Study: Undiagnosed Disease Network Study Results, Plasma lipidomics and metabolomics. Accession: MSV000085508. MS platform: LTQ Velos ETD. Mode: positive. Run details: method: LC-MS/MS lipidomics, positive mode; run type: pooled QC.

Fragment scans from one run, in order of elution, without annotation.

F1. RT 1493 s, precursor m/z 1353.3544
strong (>30%): 341.0502 355.1812 356.0791 371.1646 372.2201 429.1645 431.1807 445.3386 446.2086 447.1996

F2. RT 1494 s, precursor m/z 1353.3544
strong (>30%): 341.0943 355.0460 356.1828 371.2254 429.1169 430.1354 445.0779
medium (5-30%): 342.1038 372.1582 446.1188

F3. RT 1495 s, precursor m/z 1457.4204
strong (>30%): 355.1428 429.0907 430.1005 1393.0818 1407.9396 1409.0546 1423.4191
medium (5-30%): 341.2407 503.0800 1335.4679

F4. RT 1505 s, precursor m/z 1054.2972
strong (>30%): 149.0451 221.0848 225.0432 281.0513 299.0620 341.0184 355.0705 356.0711 359.0295 415.0367

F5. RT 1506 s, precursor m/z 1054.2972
strong (>30%): 149.0452 221.0849 225.0435 281.0517 285.0099 299.0625 341.0186 355.0708 359.0292 415.0375

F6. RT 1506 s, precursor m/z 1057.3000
strong (>30%): 149.0452 221.0847 225.0433 281.0515 285.0099 299.0617 355.0703 356.0707 357.0673 359.0291

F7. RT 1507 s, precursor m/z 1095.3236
strong (>30%): 541.3401 721.2598 733.7242 813.6876 907.8599 1036.1211 1036.9882 1076.0084 1077.9991 1079.0643

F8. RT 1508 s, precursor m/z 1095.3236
strong (>30%): 266.1138 529.2267 531.5620 796.2902 839.4191 1035.7273 1058.4835 1074.9293 1076.9321 1078.1022

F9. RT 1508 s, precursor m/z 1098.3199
strong (>30%): 647.5229 811.5765 853.8666 964.0092 965.7272 968.0466 983.0890 1055.2378 1062.9236 1079.9844

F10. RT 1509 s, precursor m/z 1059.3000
strong (>30%): 149.0452 221.0848 222.0852 225.0434 281.0518 283.0486 299.0621 355.0709 356.0710 357.0686

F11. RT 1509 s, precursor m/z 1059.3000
strong (>30%): 355.0928 356.0955 357.0839 358.0766 430.0994 431.1259 432.1267 505.1244 506.1419 1042.1622

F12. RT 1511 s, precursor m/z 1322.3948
strong (>30%): 237.0798
medium (5-30%): 149.0446 223.0648 238.0812 311.0967
weak (<5%): 163.0616 207.0696 643.7963 1211.1703 1240.2856

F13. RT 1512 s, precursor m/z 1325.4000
strong (>30%): 237.0796
medium (5-30%): 163.0589 223.0636 238.0808 239.0773
weak (<5%): 462.2967 490.9912 632.1219 641.2748 696.2142

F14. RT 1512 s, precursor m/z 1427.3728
strong (>30%): 341.1420 355.0651 371.1339 429.1785 430.0977 445.1343 446.1891 447.1469
medium (5-30%): 356.1038 519.2176

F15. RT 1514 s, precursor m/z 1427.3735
strong (>30%): 341.1232 355.1481 371.1745 429.0461 430.0900 445.1357 446.1880 1409.2185
medium (5-30%): 325.0555 356.1090

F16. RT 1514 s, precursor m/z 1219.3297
strong (>30%): 237.0797
medium (5-30%): 223.0636 225.0448 238.0810 239.0769
weak (<5%): 194.2323 224.0670 308.2535 341.0139 674.1270

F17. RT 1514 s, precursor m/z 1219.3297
strong (>30%): 311.1322 355.1484 371.1517 385.1893 429.1291 430.0800 431.0984 445.2108 831.3477 1202.0400

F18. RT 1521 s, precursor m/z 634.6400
strong (>30%): 264.2692 265.2724
medium (5-30%): 252.2693 253.2727 266.2753 282.2798 283.2831 284.2855 368.3896 616.6382

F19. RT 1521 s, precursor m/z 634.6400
strong (>30%): 264.3226 265.2915 615.7841 616.6982
medium (5-30%): 266.2841 603.7261 604.7017
weak (<5%): 282.2582 283.3139 369.3928

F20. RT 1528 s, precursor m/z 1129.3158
strong (>30%): 149.0452 221.0848 225.0434 239.0953 281.0515 285.0102 299.0621 341.0186 355.0707 359.0286

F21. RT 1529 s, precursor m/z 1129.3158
strong (>30%): 149.0450 221.0845 225.0432 281.0514 285.0097 299.0620 341.0181 355.0705 356.0708 359.0287

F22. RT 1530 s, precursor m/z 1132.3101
strong (>30%): 149.0450 221.0844 225.0433 281.0510 299.0619 341.0191 343.0162 355.0707 356.0703 357.0684

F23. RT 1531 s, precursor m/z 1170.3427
strong (>30%): 683.3939 715.6288 716.6211 887.8484 953.1851 1001.1058 1050.9170 1086.8972 1135.4423 1153.9630

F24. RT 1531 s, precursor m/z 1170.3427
strong (>30%): 369.7725 653.3508 782.9203 845.9271 907.9537 1112.0093 1119.8130 1142.9642 1144.0044 1167.9750

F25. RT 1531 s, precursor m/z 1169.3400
strong (>30%): 618.5865 689.3936 835.4288 837.8456 903.0555 1007.6185 1081.1627 1109.0745 1133.8209 1151.9764

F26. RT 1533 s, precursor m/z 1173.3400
strong (>30%): 563.8571 585.7791 656.5559 686.2764 880.7984 1100.5488 1112.6694 1129.5796 1134.7932 1154.5520

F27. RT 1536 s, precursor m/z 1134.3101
strong (>30%): 149.0452 221.0845 223.0808 225.0437 281.0510 299.0624 301.0580 341.0188 343.0184 357.0682

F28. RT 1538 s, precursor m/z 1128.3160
strong (>30%): 149.0452 221.0848 225.0435 239.0954 281.0513 285.0099 299.0621 341.0179 355.0707 359.0291

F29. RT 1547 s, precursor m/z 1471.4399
strong (>30%): 1422.7430 1423.4933
medium (5-30%): 1421.6010
weak (<5%): 1200.8333 1201.4777 1408.2977 1409.1311

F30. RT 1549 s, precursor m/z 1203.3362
strong (>30%): 149.0451 221.0848 225.0433 239.0954 281.0514 285.0103 299.0622 341.0183 355.0708 359.0292

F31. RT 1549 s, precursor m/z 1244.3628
strong (>30%): 1185.0361 1185.9722 1227.2814
medium (5-30%): 896.8335 1087.2678 1108.8004 1160.1427 1186.9860 1206.9080 1208.8641

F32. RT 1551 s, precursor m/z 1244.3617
strong (>30%): 469.2948 871.6635 952.8293 1012.0573 1057.9730 1181.3009 1184.1677 1185.9882 1212.7217 1226.1226

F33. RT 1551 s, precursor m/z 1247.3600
strong (>30%): 928.1415 965.7240 983.8141 1187.6998 1194.3314 1200.8988 1204.7197 1207.0776 1209.0465 1239.2225

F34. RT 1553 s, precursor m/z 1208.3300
strong (>30%): 357.0229 429.1378 430.1033 431.0630 432.1255 433.0851 505.1290 506.1059 507.0808 1191.4313

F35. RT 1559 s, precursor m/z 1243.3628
strong (>30%): 1070.8234 1124.4030 1155.7124 1166.4081 1169.9646 1186.3512 1207.0784 1226.2938 1227.0684
medium (5-30%): 1049.9253

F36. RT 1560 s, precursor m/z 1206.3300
strong (>30%): 149.0458 225.0428 281.0494 285.0135 329.1126 355.0717 649.4249 679.3978 711.2486 970.0745

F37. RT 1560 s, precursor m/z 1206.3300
strong (>30%): 280.9562 340.9955 355.0094 357.0461 429.0715 430.0864 431.0692 504.0825 505.1199 1189.3845

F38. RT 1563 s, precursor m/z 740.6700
strong (>30%): 440.4199 523.5157 722.7802
medium (5-30%): 439.4196 441.4011 466.4299 467.4316 522.5560 704.7455 723.6857

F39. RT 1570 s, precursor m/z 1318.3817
strong (>30%): 786.7817 1120.2346 1147.0547 1259.4396 1263.2228 1266.4104 1270.0486 1276.3190 1301.6438 1302.6030

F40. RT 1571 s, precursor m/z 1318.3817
strong (>30%): 979.9572 1014.2972 1058.4075 1148.8375 1185.9618 1264.9889 1300.5175
medium (5-30%): 727.0000 1131.7273 1170.2974

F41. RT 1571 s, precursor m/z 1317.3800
strong (>30%): 572.6758 967.8504 1143.4847 1149.3693 1227.5117 1259.9342 1268.0450 1287.1161 1288.8083 1299.1443

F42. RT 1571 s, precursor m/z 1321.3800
strong (>30%): 991.9695 1029.8978 1115.3905 1173.9894 1261.2128 1261.9259 1303.3008
medium (5-30%): 523.2592 1263.9037 1304.2452

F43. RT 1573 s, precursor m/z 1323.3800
strong (>30%): 429.1488 935.3883 1007.7449 1011.8929 1234.9856 1263.2601 1264.0802 1293.2474 1298.8102 1305.0121

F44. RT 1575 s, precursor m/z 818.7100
strong (>30%): 801.7623
medium (5-30%): 519.4963 520.5031 521.4662 522.4985 523.5031 600.5759 601.5676 783.7508 801.0726

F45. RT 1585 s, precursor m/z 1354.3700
strong (>30%): 149.0450 221.0846 225.0435 239.0951 281.0514 285.0103 299.0620 341.0189 355.0708 359.0289

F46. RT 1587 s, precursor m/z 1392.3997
strong (>30%): 513.8649 943.0581 1032.1790 1304.4955 1334.2993 1343.1384 1357.0682 1362.3865 1371.2579 1375.3109

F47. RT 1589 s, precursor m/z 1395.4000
strong (>30%): 738.8313 784.8678 903.2645 1313.6986 1361.3365 1377.0580 1381.5872
medium (5-30%): 1139.9707 1237.4749 1378.3894

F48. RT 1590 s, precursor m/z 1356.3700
strong (>30%): 281.1029 355.0503 356.0811 357.0554 429.0219 430.0627 431.0641 432.0900 433.0815 505.0836

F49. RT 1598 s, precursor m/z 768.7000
strong (>30%): 467.4526 468.4584 469.4576 494.4878 495.4626 522.4936 523.4980 550.5531 551.5451 750.8256

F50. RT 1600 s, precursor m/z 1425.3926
strong (>30%): 149.0453 221.0849 225.0434 239.0954 281.0517 285.0107 299.0627 341.0180 355.0711 359.0287

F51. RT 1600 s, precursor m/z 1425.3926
strong (>30%): 149.0451 221.0848 225.0434 281.0514 285.0096 299.0622 341.0187 355.0704 359.0291
medium (5-30%): 267.0001

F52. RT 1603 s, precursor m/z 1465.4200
strong (>30%): 700.7775 804.5676 1120.2704 1137.9723 1335.2821 1399.4530 1407.1215 1447.6011 1449.1736 1452.4943

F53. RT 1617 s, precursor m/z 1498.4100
strong (>30%): 355.2169 429.1000 503.1577
medium (5-30%): 325.0594 341.0226 359.1751 1450.7157 1463.7753 1478.9410 1480.4481

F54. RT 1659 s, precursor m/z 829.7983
strong (>30%): 523.4736 570.5483
medium (5-30%): 95.0852 225.2213
weak (<5%): 109.1014 135.1168 254.2800 272.2956 299.2610 594.5690

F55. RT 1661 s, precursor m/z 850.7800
strong (>30%): 549.6417 550.6008 551.5442 576.6300 577.6057 578.5905 833.8551
medium (5-30%): 579.5911 604.6358 605.6098

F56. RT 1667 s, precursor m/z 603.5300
strong (>30%): 265.2992 319.3300 320.2995 321.3215 339.3355 528.5466 546.5363
medium (5-30%): 263.3153 266.2918 529.5316

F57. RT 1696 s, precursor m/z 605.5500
strong (>30%): 266.3152 340.3835 530.6072
medium (5-30%): 267.2968 319.3379 320.3498 321.3722 322.3700 339.3896 341.3823

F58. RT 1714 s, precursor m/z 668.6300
strong (>30%): 369.3948 370.3663 371.3916
medium (5-30%): 283.2724 650.7111 651.6689
weak (<5%): 244.0766 632.7778 659.8742 660.6398

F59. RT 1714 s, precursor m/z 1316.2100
strong (>30%): 1227.1440 1232.5363 1298.2440
medium (5-30%): 1084.7286 1126.8756 1216.9104 1269.2552 1272.1376 1281.0846 1299.1322

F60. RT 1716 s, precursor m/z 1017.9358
strong (>30%): 369.3622 649.6516
medium (5-30%): 493.4799 565.5290 647.6714
weak (<5%): 243.3089 287.3088 661.7573 729.7380 737.7623

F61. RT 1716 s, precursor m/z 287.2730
strong (>30%): 135.0889 161.1158 175.1224 189.1532 191.2298 203.1683 205.1438 217.1621 231.1635
medium (5-30%): 177.1369

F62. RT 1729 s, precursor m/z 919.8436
strong (>30%): 619.5425 620.6380 901.7961 919.8519
medium (5-30%): 604.6591 622.5679 636.7722 860.0083 900.9680 902.8751

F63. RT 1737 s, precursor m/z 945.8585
strong (>30%): 646.6815 928.8956 945.8669
medium (5-30%): 603.5784 604.5841 645.6162 647.6491 648.6429 886.0742 927.8733

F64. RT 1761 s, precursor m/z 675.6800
strong (>30%): 305.2456 306.2488
medium (5-30%): 307.2520 369.3525 370.3554 371.3593
weak (<5%): 109.1010 147.1166 161.1324 162.1367

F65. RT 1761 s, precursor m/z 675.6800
strong (>30%): 305.2580 306.2451
medium (5-30%): 307.2180 370.3605
weak (<5%): 369.3880 371.3656 658.5112

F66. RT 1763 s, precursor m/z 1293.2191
strong (>30%): 1040.1825 1041.9495 1043.0341 1059.9441 1063.9186 1233.9668 1235.0547 1236.1805 1275.4918 1276.4969

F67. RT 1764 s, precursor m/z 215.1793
strong (>30%): 105.1252 119.0993 121.0800 133.1194 145.1169 159.1084 187.1932
medium (5-30%): 81.1011 135.1313 147.1390

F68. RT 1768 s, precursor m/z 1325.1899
strong (>30%): 1267.4757 1295.2440 1307.4402
medium (5-30%): 674.7443 792.5105 984.8727 1039.6769 1209.1235 1239.9392 1262.3312

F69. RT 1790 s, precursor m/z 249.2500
strong (>30%): 132.1620
medium (5-30%): 118.1503 231.1654
weak (<5%): 189.1304 203.2110 207.1862

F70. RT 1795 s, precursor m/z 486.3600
strong (>30%): 123.0410 171.0788 206.2157 230.8381 329.1723 343.1346 364.9546 419.4976 420.3110 438.5270

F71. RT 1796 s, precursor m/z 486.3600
strong (>30%): 399.1939 468.3578 469.2581
medium (5-30%): 401.1683 426.1316 428.2206 442.2395 450.2795 451.3289 467.6766

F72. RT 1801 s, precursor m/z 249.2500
strong (>30%): 132.1341
medium (5-30%): 118.1352 231.2317
weak (<5%): 189.0732 207.1525

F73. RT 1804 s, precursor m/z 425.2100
strong (>30%): 365.2146 407.2656
medium (5-30%): 295.1349 311.0515 323.2305 337.2600 351.2260 367.2497 406.3457 408.2731

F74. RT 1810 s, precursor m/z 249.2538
strong (>30%): 118.1086 132.1099
medium (5-30%): 231.1632
weak (<5%): 189.1011 203.1440 206.9534

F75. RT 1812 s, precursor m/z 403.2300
strong (>30%): 283.2645 329.1150
medium (5-30%): 284.2594 385.2812
weak (<5%): 343.1636 345.2451 361.3217 367.3546 384.3156 386.2141

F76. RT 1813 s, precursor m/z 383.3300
strong (>30%): 365.2448
medium (5-30%): 247.1934 253.1613 295.1018 301.1805 309.2102 323.1964 325.2454 327.0947 347.1972

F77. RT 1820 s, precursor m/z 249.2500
strong (>30%): 132.1273
medium (5-30%): 118.0836 231.1644

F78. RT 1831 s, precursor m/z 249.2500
strong (>30%): 118.1129 132.1585
medium (5-30%): 231.1808
weak (<5%): 189.1554 203.2244 207.1768

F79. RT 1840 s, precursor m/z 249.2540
strong (>30%): 132.1289
medium (5-30%): 118.1269 231.2210
weak (<5%): 189.0864 203.2181 221.2335

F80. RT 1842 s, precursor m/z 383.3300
strong (>30%): 365.2596
medium (5-30%): 247.2824 253.1130 295.1782 301.2889 323.1873 325.1917 327.1216 337.2380 347.2528

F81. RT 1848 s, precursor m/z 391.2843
strong (>30%): 149.0181 150.0005 279.1125 280.1263 374.2578
medium (5-30%): 114.1289 167.0970 262.1872 332.0779 375.1704

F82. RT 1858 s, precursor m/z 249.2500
strong (>30%): 132.1539
medium (5-30%): 118.1278 231.1646
weak (<5%): 189.0779 203.2109 207.2278

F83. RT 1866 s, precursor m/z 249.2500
strong (>30%): 118.1308 132.1021
medium (5-30%): 231.1194
weak (<5%): 189.1139

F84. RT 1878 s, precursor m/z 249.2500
strong (>30%): 132.1466
medium (5-30%): 118.1366 231.1665
weak (<5%): 189.0815 203.2169

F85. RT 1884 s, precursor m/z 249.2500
strong (>30%): 132.1413
medium (5-30%): 118.1117 231.1353
weak (<5%): 189.1707 203.1319

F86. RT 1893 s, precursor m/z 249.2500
strong (>30%): 132.1174
medium (5-30%): 118.1175 231.1136
weak (<5%): 189.1609 203.1873 207.1837

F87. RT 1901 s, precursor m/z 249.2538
strong (>30%): 132.0959
medium (5-30%): 118.1328 231.1309
weak (<5%): 189.0631 203.1440 207.1379

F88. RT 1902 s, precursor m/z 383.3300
strong (>30%): 365.2654
medium (5-30%): 163.1362 253.1644 281.2032 295.1801 301.2005 309.2247 323.2472 325.1833 327.1220

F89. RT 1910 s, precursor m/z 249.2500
strong (>30%): 132.1534
medium (5-30%): 118.1385 231.1865
weak (<5%): 189.0826 203.2350 207.1350

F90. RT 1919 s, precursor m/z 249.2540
strong (>30%): 118.1396 132.1208
medium (5-30%): 231.1410
weak (<5%): 189.1885 207.1885

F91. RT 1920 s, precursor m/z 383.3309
strong (>30%): 365.2615
medium (5-30%): 239.2580 247.2225 253.1535 295.1964 301.2368 323.2213 325.2489 327.0782 347.2362

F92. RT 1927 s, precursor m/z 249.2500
strong (>30%): 132.1146
medium (5-30%): 118.1082 231.1301
weak (<5%): 189.1114 191.1390

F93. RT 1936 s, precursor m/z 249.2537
strong (>30%): 118.1171 132.1192
medium (5-30%): 231.0892
weak (<5%): 189.0744 203.2115 207.1193

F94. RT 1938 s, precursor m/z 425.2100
strong (>30%): 365.2700 407.3247
medium (5-30%): 123.1280 293.2014 295.1829 337.2506 367.2387 379.4415 406.3528 408.4152

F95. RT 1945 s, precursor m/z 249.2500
strong (>30%): 132.1150
medium (5-30%): 118.1289 231.2439
weak (<5%): 203.2117

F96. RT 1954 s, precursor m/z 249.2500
strong (>30%): 132.1132
medium (5-30%): 118.1402 231.1013
weak (<5%): 189.1638 203.1700 207.2085

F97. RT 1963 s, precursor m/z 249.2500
strong (>30%): 132.1698
medium (5-30%): 118.1506 231.1633
weak (<5%): 189.2015 203.2239

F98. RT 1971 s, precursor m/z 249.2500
strong (>30%): 132.0983
medium (5-30%): 118.1273 231.1537
weak (<5%): 189.1895 207.0663

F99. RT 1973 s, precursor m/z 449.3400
strong (>30%): 389.1957 431.2653
medium (5-30%): 291.2556 335.2236 361.2247 369.3550 391.2827 403.2527 413.3369 432.1828

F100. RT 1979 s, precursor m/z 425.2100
strong (>30%): 365.2197 407.3558
medium (5-30%): 237.2282 293.1238 295.1738 367.2097 379.2955 383.2725 389.1514 408.3247

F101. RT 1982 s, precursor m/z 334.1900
strong (>30%): 104.9923 215.1282 334.1929
medium (5-30%): 91.0537 97.0648 99.0441 241.2730 316.1916 316.2293
weak (<5%): 113.0594

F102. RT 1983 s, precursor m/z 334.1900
strong (>30%): 215.1331 316.2036 317.1576
medium (5-30%): 101.1367 105.0971 171.1620 203.1906 274.2476 299.2114 306.1540

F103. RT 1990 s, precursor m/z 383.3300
strong (>30%): 383.3275
medium (5-30%): 365.2775
weak (<5%): 251.1212 253.2132 295.1006 301.2605 323.1887 325.1486 327.1154 366.2665

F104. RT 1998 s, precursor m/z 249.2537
strong (>30%): 118.1391 132.1212
medium (5-30%): 231.1436
weak (<5%): 189.1628 203.2446

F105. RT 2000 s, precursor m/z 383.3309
strong (>30%): 323.1832 365.2768
medium (5-30%): 247.2884 253.1544 295.2420 301.3173 309.1595 325.1749 327.1479 347.2161

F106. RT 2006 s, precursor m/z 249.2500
strong (>30%): 132.1254
medium (5-30%): 118.1496 231.1783
weak (<5%): 189.1299 203.2047 207.1137

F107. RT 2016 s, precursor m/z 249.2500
strong (>30%): 132.1240
medium (5-30%): 118.1446 231.1485
weak (<5%): 191.1065 203.2308

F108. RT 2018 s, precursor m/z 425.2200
strong (>30%): 365.1867 407.2597
medium (5-30%): 295.0947 311.1675 367.1956 379.1867 383.3040 389.1623 406.3238 408.2934

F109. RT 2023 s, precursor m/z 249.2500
strong (>30%): 132.1420
medium (5-30%): 118.1124 231.1258
weak (<5%): 189.1497 207.1303

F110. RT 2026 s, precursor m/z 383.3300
strong (>30%): 383.3345
medium (5-30%): 365.2230
weak (<5%): 247.2567 253.1991 295.1496 301.2730 309.1757 323.1024 325.1543 327.1425

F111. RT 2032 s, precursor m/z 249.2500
strong (>30%): 132.0999
medium (5-30%): 118.0539 231.1349
weak (<5%): 189.1457

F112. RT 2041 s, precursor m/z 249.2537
strong (>30%): 132.1655
medium (5-30%): 118.1491 231.1736
weak (<5%): 189.2129 207.2179
